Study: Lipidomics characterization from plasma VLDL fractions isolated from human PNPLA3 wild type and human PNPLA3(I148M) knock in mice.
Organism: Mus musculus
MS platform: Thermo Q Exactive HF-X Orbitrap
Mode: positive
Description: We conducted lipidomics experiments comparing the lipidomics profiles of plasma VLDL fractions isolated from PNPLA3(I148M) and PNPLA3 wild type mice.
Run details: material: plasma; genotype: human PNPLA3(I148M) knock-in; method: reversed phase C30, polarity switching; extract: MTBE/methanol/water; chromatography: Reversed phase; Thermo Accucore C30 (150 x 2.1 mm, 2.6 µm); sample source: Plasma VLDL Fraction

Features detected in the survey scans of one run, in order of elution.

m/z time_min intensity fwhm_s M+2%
265.0035 14.44 1.9e5 63 -
229.1547 14.45 1.9e5 23 -
522.5078 14.45 1.8e5 8 -
213.0868 14.45 1.8e5 6 -
255.1813 14.47 2.0e5 8 -
339.3451 14.47 1.7e5 10 -
1158.0128 14.48 8.9e5 9 30
848.6178 14.48 4.8e5 10 -
1096.9715 14.48 3.9e5 8 -
245.9635 14.48 3.6e5 11 -
1047.9738 14.48 3.0e5 11 -
241.1658 14.48 2.8e5 9 -
245.9708 14.48 2.6e5 9 -
1112.9671 14.48 2.5e5 8 -
563.5337 14.48 2.1e5 11 -
469.3931 14.48 2.0e5 12 -
246.2215 14.48 2.0e5 7 -
251.7098 14.48 2.0e5 6 -
354.3367 14.48 1.8e5 7 -
255.2177 14.48 1.6e5 9 -
1003.8421 14.50 6.0e5 8 -
981.8608 14.50 5.9e5 11 -
1053.9280 14.50 3.7e5 8 -
1113.9696 14.50 3.4e5 7 -
246.2144 14.50 2.5e5 8 -
251.4589 14.50 2.4e5 8 -
251.4662 14.50 2.1e5 7 -
270.2426 14.50 1.9e5 11 -
350.2983 14.50 1.6e5 11 -
1051.9720 14.51 6.9e5 8 -
1007.9437 14.51 4.7e5 5 -
998.8857 14.51 3.5e5 8 -
961.8903 14.51 2.9e5 8 -
795.6100 14.51 2.8e5 12 -
744.5545 14.51 2.7e5 12 -
1138.0432 14.51 2.5e5 5 -
747.5650 14.51 2.2e5 7 -
453.3251 14.51 2.1e5 11 -
637.6250 14.51 1.7e5 4 -
227.0703 14.53 8.6e5 358 -
849.6205 14.53 2.9e5 9 -
679.6351 14.53 2.2e5 12 -
717.6137 14.53 2.0e5 6 -
301.4874 14.53 1.9e5 11 -
787.0178 14.54 4.4e5 10 -
821.0845 14.54 2.9e5 6 -
665.4609 14.54 1.9e5 10 -
412.7776 14.56 6.1e5 13 -
1190.8919 14.56 4.8e5 7 -
224.9266 14.56 4.4e5 6 -
571.4619 14.56 3.0e5 83 -
244.1405 14.56 1.7e5 84 -
824.5561 14.57 8.7e5 7 -
876.5697 14.57 6.5e5 9 -
806.0765 14.57 6.4e5 8 -
786.2024 14.57 5.4e5 6 -
556.4422 14.57 4.5e5 433 -
665.6000 14.57 3.0e5 22 -
945.5692 14.57 2.6e5 10 -
787.7628 14.57 2.2e5 8 -
809.0840 14.60 7.7e5 8 -
830.6382 14.60 5.5e5 9 -
786.4190 14.60 3.7e5 11 -
1190.3878 14.60 2.9e5 5 -
972.7143 14.60 2.2e5 5 -
780.0144 14.60 1.7e5 7 -
805.5754 14.62 5.1e5 9 -
870.5526 14.62 4.2e5 11 -
944.5584 14.62 2.9e5 13 -
470.8069 14.62 2.8e5 11 -
839.5701 14.62 2.2e5 5 -
791.6908 14.63 2.2e5 10 -
714.6593 14.63 1.7e5 20 -
283.2127 14.65 1.6e5 5 -
746.6597 14.66 6.2e5 7 -
790.5354 14.66 4.8e5 6 -
223.0700 14.66 3.2e5 46 -
785.6887 14.66 2.5e5 6 -
242.0348 14.66 2.0e5 122 -
381.1494 14.66 1.9e5 4 -
256.0867 14.66 1.9e5 4 -
679.6356 14.66 1.8e5 24 -
243.0194 14.66 1.7e5 18 -
730.6641 14.67 3.0e5 12 -
1041.9301 14.67 2.9e5 11 -
747.5237 14.67 2.4e5 27 -
875.7569 14.67 2.4e5 13 -
226.1299 14.67 1.7e5 17 -
549.5365 14.69 3.7e5 119 -
743.6781 14.69 1.8e5 29 -
225.0652 14.69 1.5e5 8 -
647.5596 14.71 5.2e5 10 -
759.6726 14.71 3.9e5 9 -
725.6886 14.71 2.8e5 27 -
735.6376 14.71 2.6e5 32 -
770.6909 14.71 2.4e5 13 -
625.5775 14.71 2.2e5 10 -
814.7149 14.71 2.2e5 36 -
1069.9434 14.71 2.2e5 9 -
740.5787 14.71 2.0e5 22 -
